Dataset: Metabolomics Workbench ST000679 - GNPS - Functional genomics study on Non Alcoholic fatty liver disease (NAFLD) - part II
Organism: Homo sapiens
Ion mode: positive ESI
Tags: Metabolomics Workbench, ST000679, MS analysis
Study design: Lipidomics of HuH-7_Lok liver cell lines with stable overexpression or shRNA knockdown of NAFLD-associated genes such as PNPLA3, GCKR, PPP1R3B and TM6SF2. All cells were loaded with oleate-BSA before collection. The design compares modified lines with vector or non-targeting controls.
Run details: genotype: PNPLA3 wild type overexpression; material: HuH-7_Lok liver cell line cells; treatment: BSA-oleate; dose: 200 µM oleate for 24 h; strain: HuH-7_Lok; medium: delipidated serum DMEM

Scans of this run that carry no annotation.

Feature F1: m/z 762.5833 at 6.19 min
dominant [over 50%] | 762.582
minor [4 to 15%] | 184.073 185.076 186.078 577.519
trace [up to 4%] | 187.081 621.535

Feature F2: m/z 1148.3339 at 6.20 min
dominant [over 50%] | 758.567 780.552 1148.331
major [15 to 50%] | 832.596
minor [4 to 15%] | 184.071 746.570 759.601 781.555 781.589 782.576

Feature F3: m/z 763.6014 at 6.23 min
dominant [over 50%] | 623.502
major [15 to 50%] | 578.522
minor [4 to 15%] | 184.074 186.077
trace [up to 4%] | 185.076 577.515 622.494 758.565

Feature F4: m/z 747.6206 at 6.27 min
dominant [over 50%] | 184.074
major [15 to 50%] | 185.077
minor [4 to 15%] | 125.000 745.190

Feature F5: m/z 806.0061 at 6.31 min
dominant [over 50%] | 184.072 649.522 747.556 747.584
major [15 to 50%] | 623.509 650.521 747.504 784.589 785.585 786.594

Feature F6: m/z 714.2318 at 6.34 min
dominant [over 50%] | 573.491
major [15 to 50%] | 696.581
minor [4 to 15%] | 278.280 313.270 341.312 516.519 534.522

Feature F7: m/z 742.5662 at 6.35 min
dominant [over 50%] | 601.510
major [15 to 50%] | 600.507
minor [4 to 15%] | 313.274 314.277 599.504
trace [up to 4%] | 315.280

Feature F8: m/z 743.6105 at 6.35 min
dominant [over 50%] | 602.514
major [15 to 50%] | 600.507 601.510
minor [4 to 15%] | 184.073 314.277
trace [up to 4%] | 313.274 315.282

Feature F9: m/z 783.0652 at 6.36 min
dominant [over 50%] | 184.073
minor [4 to 15%] | 185.075
trace [up to 4%] | 125.001

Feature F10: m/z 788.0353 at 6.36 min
dominant [over 50%] | 184.073
major [15 to 50%] | 185.076 186.077 603.533
minor [4 to 15%] | 125.000 187.081
trace [up to 4%] | 785.097

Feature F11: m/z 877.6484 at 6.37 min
dominant [over 50%] | 649.518 790.542
major [15 to 50%] | 877.645
minor [4 to 15%] | 578.523 617.550 746.568
trace [up to 4%] | 184.072 577.522 604.526 604.548

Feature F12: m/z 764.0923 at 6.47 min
dominant [over 50%] | 623.504
major [15 to 50%] | 579.535
trace [up to 4%] | 184.074 214.082 601.519 721.490

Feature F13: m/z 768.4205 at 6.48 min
dominant [over 50%] | 627.526
major [15 to 50%] | 579.536 625.521 626.524
minor [4 to 15%] | 339.291 340.294 341.297

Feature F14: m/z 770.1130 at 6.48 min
dominant [over 50%] | 628.529 629.532
major [15 to 50%] | 580.542 581.542 626.526 627.523
minor [4 to 15%] | 340.296 341.295 579.533 625.519

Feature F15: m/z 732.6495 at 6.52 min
dominant [over 50%] | 184.073
major [15 to 50%] | 185.076
minor [4 to 15%] | 714.598
trace [up to 4%] | 125.000 730.270

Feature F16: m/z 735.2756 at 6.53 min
dominant [over 50%] | 184.073
major [15 to 50%] | 185.075
minor [4 to 15%] | 86.098 125.000 497.343 733.229
trace [up to 4%] | 184.962 479.333 496.338 552.505

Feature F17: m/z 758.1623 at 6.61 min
dominant [over 50%] | 184.073
minor [4 to 15%] | 185.078
trace [up to 4%] | 616.534

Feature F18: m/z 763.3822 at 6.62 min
dominant [over 50%] | 184.074
major [15 to 50%] | 185.077 186.078
minor [4 to 15%] | 187.081 761.159
trace [up to 4%] | 125.000

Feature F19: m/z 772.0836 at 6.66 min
dominant [over 50%] | 184.072 760.586 761.591
major [15 to 50%] | 630.545 772.077
minor [4 to 15%] | 599.492 600.500 631.539 723.496 724.498

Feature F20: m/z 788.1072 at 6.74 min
dominant [over 50%] | 184.073
major [15 to 50%] | 185.076
minor [4 to 15%] | 125.000 186.078
trace [up to 4%] | 86.098 785.094

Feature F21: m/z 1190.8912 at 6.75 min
dominant [over 50%] | 786.598 808.584 809.585
major [15 to 50%] | 787.600 1190.889
minor [4 to 15%] | 184.074 749.510 774.611 810.588
trace [up to 4%] | 788.627

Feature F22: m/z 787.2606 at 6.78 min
dominant [over 50%] | 184.073
major [15 to 50%] | 185.076
minor [4 to 15%] | 125.000 785.095
trace [up to 4%] | 86.098 522.356 523.359

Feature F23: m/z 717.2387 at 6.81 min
dominant [over 50%] | 576.511 577.519
minor [4 to 15%] | 184.072 575.500
trace [up to 4%] | 602.525

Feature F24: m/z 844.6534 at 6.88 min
dominant [over 50%] | 786.601
major [15 to 50%] | 844.648
minor [4 to 15%] | 184.072 703.564

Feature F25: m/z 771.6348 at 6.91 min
dominant [over 50%] | 630.545
major [15 to 50%] | 184.073 628.538 629.542
minor [4 to 15%] | 342.308
trace [up to 4%] | 341.301 343.311 627.538

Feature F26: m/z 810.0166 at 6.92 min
dominant [over 50%] | 184.074
trace [up to 4%] | 791.643

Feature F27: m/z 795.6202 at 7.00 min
dominant [over 50%] | 654.553
minor [4 to 15%] | 367.322 368.326 653.551

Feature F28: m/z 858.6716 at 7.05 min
dominant [over 50%] | 800.614
minor [4 to 15%] | 184.072 630.557 675.534 771.576 799.529

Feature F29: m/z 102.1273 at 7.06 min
dominant [over 50%] | 60.047 102.130
major [15 to 50%] | 60.084
trace [up to 4%] | 58.071 74.098 84.083

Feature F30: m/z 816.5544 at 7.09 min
dominant [over 50%] | 631.565
major [15 to 50%] | 654.592 675.531
minor [4 to 15%] | 184.075 629.572 630.542 636.596 653.552 758.597 773.510

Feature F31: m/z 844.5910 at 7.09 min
dominant [over 50%] | 659.597 844.598
major [15 to 50%] | 703.565 786.606
minor [4 to 15%] | 184.073 784.586
trace [up to 4%] | 657.503 701.317 786.673

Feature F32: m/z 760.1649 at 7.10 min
dominant [over 50%] | 184.074
minor [4 to 15%] | 185.077 619.556
trace [up to 4%] | 125.000 618.557 742.630

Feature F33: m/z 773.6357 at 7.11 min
dominant [over 50%] | 632.562
major [15 to 50%] | 184.074 630.553 631.558
minor [4 to 15%] | 762.602
trace [up to 4%] | 629.553

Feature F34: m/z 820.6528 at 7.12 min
dominant [over 50%] | 679.566 762.602
minor [4 to 15%] | 184.073 393.337

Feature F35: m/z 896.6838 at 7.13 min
dominant [over 50%] | 838.629
major [15 to 50%] | 813.619 896.696
minor [4 to 15%] | 184.074 755.612 812.615
trace [up to 4%] | 679.555 755.577

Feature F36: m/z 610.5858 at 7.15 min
dominant [over 50%] | 575.498 610.583
major [15 to 50%] | 59.062 312.263 338.277 593.507
minor [4 to 15%] | 311.259 313.260 337.275 339.278

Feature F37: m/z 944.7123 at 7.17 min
dominant [over 50%] | 602.586 926.694 944.706
minor [4 to 15%] | 236.238 264.267 584.579 620.600
trace [up to 4%] | 764.632 764.656 788.619

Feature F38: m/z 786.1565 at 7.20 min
dominant [over 50%] | 184.073
minor [4 to 15%] | 185.077

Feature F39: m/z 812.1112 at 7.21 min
dominant [over 50%] | 184.073
trace [up to 4%] | 124.999 185.077 810.024

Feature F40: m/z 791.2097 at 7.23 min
dominant [over 50%] | 184.073
major [15 to 50%] | 185.076 186.077
trace [up to 4%] | 125.000 606.553 650.524 788.612 789.103

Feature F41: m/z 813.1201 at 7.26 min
dominant [over 50%] | 184.073
major [15 to 50%] | 185.075
minor [4 to 15%] | 810.596 811.609
trace [up to 4%] | 125.000 788.615 789.624 794.661 813.115

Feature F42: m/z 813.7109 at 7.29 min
dominant [over 50%] | 184.073
major [15 to 50%] | 185.076
minor [4 to 15%] | 186.078 795.667
trace [up to 4%] | 125.000 811.069

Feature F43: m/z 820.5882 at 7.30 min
dominant [over 50%] | 679.567 820.596
minor [4 to 15%] | 184.074 762.605

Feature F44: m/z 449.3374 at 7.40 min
dominant [over 50%] | 59.063 449.339
minor [4 to 15%] | 419.307
trace [up to 4%] | 162.950

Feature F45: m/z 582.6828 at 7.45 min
dominant [over 50%] | 313.277 519.468 547.471
major [15 to 50%] | 165.091 311.258 326.305 339.285 547.506 549.492
minor [4 to 15%] | 309.245

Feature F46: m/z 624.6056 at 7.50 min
dominant [over 50%] | 353.266 624.603
major [15 to 50%] | 381.299 547.472
minor [4 to 15%] | 59.063 325.240 327.256 589.506 606.580 607.497

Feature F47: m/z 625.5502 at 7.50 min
dominant [over 50%] | 59.062 353.268 354.270 548.480
major [15 to 50%] | 382.303
minor [4 to 15%] | 326.237 381.305 547.473 590.501 607.591

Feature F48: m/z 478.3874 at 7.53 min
dominant [over 50%] | 88.113 478.383
minor [4 to 15%] | 396.421
trace [up to 4%] | 88.075 311.124 443.325

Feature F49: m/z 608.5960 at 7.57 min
dominant [over 50%] | 496.269 552.332
major [15 to 50%] | 313.275 339.290 439.211 440.209 495.267 573.493
minor [4 to 15%] | 384.150 608.600

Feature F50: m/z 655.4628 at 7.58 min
dominant [over 50%] | 327.284 620.531 637.536
major [15 to 50%] | 311.224 339.288
minor [4 to 15%] | 88.117 157.103

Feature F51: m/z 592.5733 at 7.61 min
dominant [over 50%] | 574.557
major [15 to 50%] | 262.253 592.567
minor [4 to 15%] | 264.269 280.259 544.538
trace [up to 4%] | 236.237 250.251 556.533 556.558

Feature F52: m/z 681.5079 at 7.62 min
dominant [over 50%] | 664.458
major [15 to 50%] | 496.271 552.333 608.396
minor [4 to 15%] | 495.266 551.331 607.391
trace [up to 4%] | 439.205 440.206 663.452

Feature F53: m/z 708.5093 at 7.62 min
dominant [over 50%] | 663.451 708.513
major [15 to 50%] | 551.325 567.558 607.387
minor [4 to 15%] | 495.273 565.557 566.568
trace [up to 4%] | 439.206

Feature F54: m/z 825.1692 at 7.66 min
dominant [over 50%] | 684.599 813.690 814.687
major [15 to 50%] | 184.073 683.600 776.598 777.592 825.177
minor [4 to 15%] | 652.597 795.695

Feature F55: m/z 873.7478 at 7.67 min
dominant [over 50%] | 815.693
major [15 to 50%] | 873.745
minor [4 to 15%] | 184.072 814.693
trace [up to 4%] | 185.077 835.667

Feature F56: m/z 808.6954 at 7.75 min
dominant [over 50%] | 628.603
major [15 to 50%] | 264.269 616.599 630.617 646.609
minor [4 to 15%] | 252.268 749.512
trace [up to 4%] | 282.279 382.369 625.518

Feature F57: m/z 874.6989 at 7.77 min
dominant [over 50%] | 816.654
minor [4 to 15%] | 184.073 733.610
trace [up to 4%] | 815.700

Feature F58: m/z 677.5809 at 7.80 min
dominant [over 50%] | 677.584
major [15 to 50%] | 59.063
minor [4 to 15%] | 579.536 600.519
trace [up to 4%] | 184.079 551.322 579.557 642.533 660.570

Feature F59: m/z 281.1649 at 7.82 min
dominant [over 50%] | 149.024 150.026 151.027
major [15 to 50%] | 281.165
minor [4 to 15%] | 205.088 206.088 207.091
trace [up to 4%] | 121.029 122.033 123.032

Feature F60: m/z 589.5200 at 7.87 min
dominant [over 50%] | 554.513 589.528
major [15 to 50%] | 314.277 315.280 316.282
minor [4 to 15%] | 313.275 552.508 553.506 572.526

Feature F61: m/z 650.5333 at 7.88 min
dominant [over 50%] | 615.536 632.622
major [15 to 50%] | 339.290 351.292 365.305 591.496 633.535
minor [4 to 15%] | 325.274 327.281 351.250

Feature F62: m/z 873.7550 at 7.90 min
dominant [over 50%] | 815.698
major [15 to 50%] | 688.639
minor [4 to 15%] | 184.072 733.606 814.593 873.766
trace [up to 4%] | 666.662 814.557 814.654

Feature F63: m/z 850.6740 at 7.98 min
dominant [over 50%] | 709.613
minor [4 to 15%] | 423.385

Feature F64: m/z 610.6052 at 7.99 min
dominant [over 50%] | 575.504
major [15 to 50%] | 311.254 313.273 339.289 593.514
minor [4 to 15%] | 337.276 355.071 577.521 592.598 610.609

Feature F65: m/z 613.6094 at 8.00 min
dominant [over 50%] | 313.274 314.278 340.294 578.522
major [15 to 50%] | 339.290
minor [4 to 15%] | 577.521 596.533
trace [up to 4%] | 312.264 341.307 342.309

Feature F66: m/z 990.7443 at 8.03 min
dominant [over 50%] | 648.629 972.735 990.744
major [15 to 50%] | 630.617
minor [4 to 15%] | 264.266 618.620 666.640
trace [up to 4%] | 666.675 810.684 810.714

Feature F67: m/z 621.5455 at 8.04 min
dominant [over 50%] | 339.290 603.585 621.551
major [15 to 50%] | 236.238 237.241
minor [4 to 15%] | 254.248 264.268 265.262 585.581
trace [up to 4%] | 573.580

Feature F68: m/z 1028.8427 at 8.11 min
dominant [over 50%] | 391.286 603.533 638.572
major [15 to 50%] | 1028.856
minor [4 to 15%] | 149.023 279.157 282.278 339.291 621.543 649.523

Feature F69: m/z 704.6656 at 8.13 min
dominant [over 50%] | 704.669
minor [4 to 15%] | 59.063
trace [up to 4%] | 184.075 262.248 381.296 405.318 628.588 628.611 644.530 646.636

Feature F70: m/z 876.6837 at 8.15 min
dominant [over 50%] | 876.679
major [15 to 50%] | 735.631 818.669
minor [4 to 15%] | 184.073 577.520 603.534
trace [up to 4%] | 817.584 817.614 846.649 859.754

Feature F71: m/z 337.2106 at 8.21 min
dominant [over 50%] | 59.063 337.214
minor [4 to 15%] | 236.140
trace [up to 4%] | 59.092 250.235 254.163 295.133

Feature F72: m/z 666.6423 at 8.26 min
dominant [over 50%] | 631.558
major [15 to 50%] | 340.293 341.300 342.309 648.629 649.568
minor [4 to 15%] | 339.290 364.293 365.298 367.300

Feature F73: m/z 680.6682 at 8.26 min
dominant [over 50%] | 663.454
major [15 to 50%] | 495.266 551.328 607.391
minor [4 to 15%] | 439.203

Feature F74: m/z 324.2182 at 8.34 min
dominant [over 50%] | 324.217
major [15 to 50%] | 149.023 205.088 279.160
minor [4 to 15%] | 115.072 223.108 282.181 289.153
trace [up to 4%] | 197.125 223.146

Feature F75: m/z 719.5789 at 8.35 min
dominant [over 50%] | 59.063 578.513 578.540 604.540
major [15 to 50%] | 184.071 266.261 321.202 579.551 604.573 659.496

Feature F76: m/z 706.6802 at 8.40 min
dominant [over 50%] | 706.679
major [15 to 50%] | 59.063
minor [4 to 15%] | 184.073
trace [up to 4%] | 60.084 264.266 341.305 629.544 630.619 648.621 704.442

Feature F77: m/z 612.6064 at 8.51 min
dominant [over 50%] | 264.268 577.519 612.607
major [15 to 50%] | 313.273 339.291
minor [4 to 15%] | 595.531
trace [up to 4%] | 311.263 594.554

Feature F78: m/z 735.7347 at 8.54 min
dominant [over 50%] | 735.735
major [15 to 50%] | 88.113 630.620
minor [4 to 15%] | 184.073 648.634
trace [up to 4%] | 185.079 264.269 612.614

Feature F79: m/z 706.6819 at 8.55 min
dominant [over 50%] | 706.681
minor [4 to 15%] | 59.063 381.301 407.314 629.551
trace [up to 4%] | 184.073 630.618 648.627 689.586 704.423

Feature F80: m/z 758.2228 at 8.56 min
dominant [over 50%] | 758.224
major [15 to 50%] | 281.052
minor [4 to 15%] | 341.018 355.071 415.037 429.089 503.110
trace [up to 4%] | 147.065 207.032 221.083

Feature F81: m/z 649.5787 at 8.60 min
dominant [over 50%] | 631.624
minor [4 to 15%] | 262.254 263.255 264.269 265.273 341.306 613.611
trace [up to 4%] | 282.284 601.618 631.560

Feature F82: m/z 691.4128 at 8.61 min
dominant [over 50%] | 413.269
major [15 to 50%] | 301.141 691.421
minor [4 to 15%] | 341.311 342.311 674.587
trace [up to 4%] | 59.063 369.339 576.502 656.565

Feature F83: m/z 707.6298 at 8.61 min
dominant [over 50%] | 707.619
major [15 to 50%] | 59.063 606.623
minor [4 to 15%] | 381.295 382.309 407.312 408.322 429.237 630.557 644.634

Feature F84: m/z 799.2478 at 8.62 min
dominant [over 50%] | 799.249
major [15 to 50%] | 695.602
minor [4 to 15%] | 59.063 149.022 391.289 392.285 658.580 695.567
trace [up to 4%] | 499.389 694.608

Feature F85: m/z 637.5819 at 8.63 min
dominant [over 50%] | 619.623
major [15 to 50%] | 264.267 265.270
minor [4 to 15%] | 601.614
trace [up to 4%] | 278.287 279.286 282.278 283.279

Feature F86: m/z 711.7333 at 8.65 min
dominant [over 50%] | 711.731
major [15 to 50%] | 88.113
minor [4 to 15%] | 606.622 624.626 652.657
trace [up to 4%] | 59.063 620.613 635.643 651.537 694.496

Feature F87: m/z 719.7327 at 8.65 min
dominant [over 50%] | 578.521 684.601 702.604 719.738
major [15 to 50%] | 339.288 340.292 419.356 420.358 618.614 651.652

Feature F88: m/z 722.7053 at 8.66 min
dominant [over 50%] | 705.499 722.705
minor [4 to 15%] | 59.062 404.323 579.365 607.568
trace [up to 4%] | 432.346 607.386 645.627 687.608

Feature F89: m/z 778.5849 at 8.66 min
dominant [over 50%] | 778.586
major [15 to 50%] | 743.625
minor [4 to 15%] | 88.113 221.048 473.335 761.633
trace [up to 4%] | 193.016 489.313 658.580 760.628

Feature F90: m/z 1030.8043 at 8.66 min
dominant [over 50%] | 577.519 603.532 1030.797
major [15 to 50%] | 995.769
minor [4 to 15%] | 575.510 1013.764 1013.786
trace [up to 4%] | 339.291 605.553 1013.822

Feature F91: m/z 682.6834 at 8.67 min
dominant [over 50%] | 682.684
major [15 to 50%] | 665.463 665.585
minor [4 to 15%] | 59.062 496.266 497.272 553.342 609.398 619.626 647.590

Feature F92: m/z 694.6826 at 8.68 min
dominant [over 50%] | 694.680
major [15 to 50%] | 395.315 579.534 659.590
minor [4 to 15%] | 59.063 603.539 618.621 677.599
trace [up to 4%] | 342.309 575.504

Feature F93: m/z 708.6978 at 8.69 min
dominant [over 50%] | 708.697
major [15 to 50%] | 691.485
minor [4 to 15%] | 59.063 663.456
trace [up to 4%] | 495.260 551.329 565.343 607.390 645.638 650.648

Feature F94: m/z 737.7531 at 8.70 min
dominant [over 50%] | 737.748
minor [4 to 15%] | 88.114 102.129 618.625 636.628 650.650 702.578 720.498 720.535
trace [up to 4%] | 632.626

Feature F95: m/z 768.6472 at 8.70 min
dominant [over 50%] | 627.533
major [15 to 50%] | 768.658
minor [4 to 15%] | 339.290 341.304 495.408 733.618 751.625
trace [up to 4%] | 132.141 467.375 551.510

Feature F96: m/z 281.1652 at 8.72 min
dominant [over 50%] | 149.023 150.026 151.028
major [15 to 50%] | 207.090 281.164
minor [4 to 15%] | 206.088
trace [up to 4%] | 121.030 122.031 123.036 205.082

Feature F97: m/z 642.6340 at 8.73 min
dominant [over 50%] | 607.562 642.629
major [15 to 50%] | 341.305
minor [4 to 15%] | 369.339 625.575
trace [up to 4%] | 313.270 327.285 339.301 342.313 355.316

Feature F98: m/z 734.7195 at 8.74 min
dominant [over 50%] | 734.712
major [15 to 50%] | 184.072
minor [4 to 15%] | 59.062
trace [up to 4%] | 185.077 418.335 432.348 549.484 658.663 676.667 717.475

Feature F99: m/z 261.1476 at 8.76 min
dominant [over 50%] | 98.976 201.076
major [15 to 50%] | 99.981 139.996 141.009 159.032 159.996 160.008 160.041
minor [4 to 15%] | 122.103

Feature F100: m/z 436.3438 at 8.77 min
dominant [over 50%] | 391.287 436.345
major [15 to 50%] | 149.023
minor [4 to 15%] | 167.033 261.041 261.153 377.135 419.308
trace [up to 4%] | 113.135 377.113
